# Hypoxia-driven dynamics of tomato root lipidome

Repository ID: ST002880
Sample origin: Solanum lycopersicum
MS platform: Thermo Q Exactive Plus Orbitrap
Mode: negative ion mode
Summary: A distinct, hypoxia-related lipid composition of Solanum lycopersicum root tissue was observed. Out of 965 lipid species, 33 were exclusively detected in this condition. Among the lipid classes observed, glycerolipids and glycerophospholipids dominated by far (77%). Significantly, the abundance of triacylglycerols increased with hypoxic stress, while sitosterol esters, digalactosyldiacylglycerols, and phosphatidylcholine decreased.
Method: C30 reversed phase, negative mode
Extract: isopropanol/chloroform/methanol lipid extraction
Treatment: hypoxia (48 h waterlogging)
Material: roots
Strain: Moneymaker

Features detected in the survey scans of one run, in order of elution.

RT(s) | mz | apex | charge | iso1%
476 | 327.290 | 1.5e5 | 1 | 25
476 | 115.960 | 8.1e4 | - | -
477 | 704.429 | 2.8e5 | 1 | 44
477 | 100.924 | 3.6e5 | - | -
477 | 115.915 | 8.7e4 | - | -
477 | 144.917 | 8.3e4 | - | -
478 | 134.893 | 4.6e5 | - | -
478 | 187.097 | 3.5e5 | - | -
478 | 145.049 | 3.1e5 | 1 | 8
478 | 131.034 | 3.0e5 | - | -
478 | 117.018 | 2.3e5 | - | -
478 | 173.081 | 2.1e5 | - | -
478 | 159.065 | 1.6e5 | - | -
478 | 136.890 | 1.6e5 | - | -
478 | 128.034 | 1.5e5 | - | -
478 | 279.072 | 1.3e5 | - | -
478 | 112.945 | 1.3e5 | - | -
478 | 112.980 | 1.3e5 | - | -
478 | 128.927 | 1.1e5 | - | -
480 | 293.870 | 7.6e4 | - | -
481 | 669.458 | 9.9e4 | 1 | 47
482 | 144.916 | 8.1e4 | - | -
482 | 115.878 | 8.0e4 | - | -
484 | 101.940 | 1.6e5 | - | -
487 | 399.348 | 9.4e4 | 1 | 24
487 | 428.187 | 4.7e5 | 1 | 30
487 | 146.922 | 1.4e5 | - | -
487 | 542.164 | 9.6e4 | - | -
487 | 115.960 | 8.0e4 | - | -
488 | 113.023 | 1.5e5 | - | -
489 | 226.978 | 4.9e5 | - | -
489 | 100.924 | 3.8e5 | - | -
489 | 259.900 | 2.9e5 | - | -
489 | 115.915 | 8.9e4 | - | -
490 | 142.928 | 5.9e5 | - | -
490 | 200.858 | 4.7e5 | - | -
490 | 113.987 | 4.3e5 | - | -
490 | 131.914 | 3.1e5 | - | -
490 | 115.960 | 8.6e4 | - | -
491 | 113.023 | 1.5e5 | - | -
491 | 144.928 | 7.8e4 | - | -
492 | 794.497 | 1.2e5 | - | -
492 | 112.980 | 1.2e5 | - | -
492 | 115.915 | 8.1e4 | - | -
493 | 112.981 | 9.9e4 | - | -
495 | 112.988 | 1.4e5 | - | -
495 | 593.406 | 1.4e5 | 1 | 42
496 | 117.935 | 6.9e5 | - | -
496 | 383.189 | 2.3e5 | 1 | 21
496 | 115.915 | 8.8e4 | - | -
497 | 142.928 | 5.7e5 | - | -
497 | 117.918 | 3.8e5 | - | -
497 | 130.928 | 2.3e5 | - | -
499 | 159.040 | 7.8e4 | - | -
500 | 117.918 | 3.6e5 | - | -
500 | 112.946 | 1.4e5 | - | -
500 | 830.874 | 8.2e4 | - | -
500 | 118.931 | 8.0e4 | - | -
502 | 115.915 | 9.3e4 | - | -
503 | 144.916 | 8.3e4 | - | -
504 | 117.918 | 3.5e5 | - | -
504 | 115.879 | 8.7e4 | - | -
505 | 112.980 | 1.4e5 | - | -
505 | 144.866 | 7.8e4 | - | -
505 | 112.945 | 1.2e5 | - | -
506 | 142.928 | 4.9e5 | - | -
506 | 113.987 | 4.3e5 | - | -
506 | 112.981 | 1.3e5 | - | -
508 | 624.424 | 4.6e5 | 1 | 37
510 | 113.022 | 1.2e5 | - | -
511 | 117.918 | 2.9e5 | - | -
511 | 856.889 | 1.7e5 | - | -
512 | 619.421 | 2.5e5 | 1 | 39
512 | 854.892 | 1.5e5 | 1 | 36
512 | 858.886 | 1.4e5 | 1 | 30
512 | 852.895 | 7.6e4 | - | -
513 | 113.925 | 5.3e5 | - | -
513 | 142.928 | 5.0e5 | 1 | 2
513 | 117.918 | 3.3e5 | - | -
513 | 112.980 | 1.2e5 | - | -
514 | 837.482 | 1.2e5 | 1 | 46
517 | 853.487 | 4.0e5 | 1 | 47
518 | 966.873 | 8.3e4 | - | -
518 | 112.988 | 1.2e5 | - | -
519 | 257.908 | 1.6e5 | - | -
519 | 972.864 | 1.5e5 | 1 | 49
519 | 417.876 | 1.0e5 | - | -
520 | 968.870 | 1.7e5 | 1 | 44
520 | 594.378 | 1.4e5 | 1 | 29
521 | 112.980 | 1.2e5 | - | -
525 | 789.479 | 5.4e5 | 1 | 46
525 | 113.023 | 1.6e5 | - | -
525 | 820.513 | 8.1e4 | - | -
526 | 113.925 | 7.1e5 | - | -
526 | 131.914 | 3.3e5 | - | -
527 | 117.918 | 3.9e5 | - | -
527 | 100.924 | 3.7e5 | - | -
527 | 336.855 | 1.1e5 | - | -
529 | 199.850 | 4.3e5 | - | -
529 | 130.928 | 2.9e5 | - | -
